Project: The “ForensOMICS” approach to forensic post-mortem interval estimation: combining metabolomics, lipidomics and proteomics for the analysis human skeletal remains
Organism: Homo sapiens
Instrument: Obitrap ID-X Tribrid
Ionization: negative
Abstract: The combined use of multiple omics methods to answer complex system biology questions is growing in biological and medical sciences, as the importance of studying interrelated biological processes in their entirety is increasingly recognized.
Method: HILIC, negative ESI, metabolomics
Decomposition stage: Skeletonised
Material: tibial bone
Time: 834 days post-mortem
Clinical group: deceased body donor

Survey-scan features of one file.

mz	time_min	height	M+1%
846.629	7.30	3.9e4	-
831.561	7.30	3.4e4	-
637.514	7.30	3.3e4	57
463.894	7.30	2.9e4	-
638.453	7.31	5.8e4	38
580.448	7.32	7.5e4	-
790.558	7.32	3.4e4	-
921.596	7.35	1.2e5	92
875.606	7.35	9.4e4	52
702.505	7.35	3.8e4	56
626.534	7.35	1.2e5	54
803.622	7.35	1.1e5	57
594.508	7.35	9.1e4	43
517.298	7.35	7.6e4	-
934.644	7.35	7.6e4	-
605.335	7.35	6.2e4	-
584.479	7.35	4.8e4	-
755.351	7.35	4.0e4	-
643.525	7.35	3.3e4	-
684.337	7.36	4.8e4	-
858.718	7.36	4.6e4	-
618.504	7.36	2.9e4	-
1175.821	7.37	3.7e4	74
902.745	7.38	1.6e5	51
509.350	7.38	9.2e4	-
935.646	7.38	4.2e4	-
589.427	7.38	4.2e4	-
1165.793	7.38	3.3e4	66
563.430	7.38	3.2e4	-
837.582	7.39	6.6e4	64
491.316	7.39	3.4e4	-
526.866	7.39	2.9e4	-
710.363	7.39	2.9e4	-
781.565	7.39	2.9e4	-
778.557	7.40	6.0e4	55
845.414	7.40	4.8e4	-
488.322	7.40	4.2e4	-
783.574	7.40	2.8e4	65
869.548	7.41	2.9e4	-
604.506	7.42	3.0e4	-
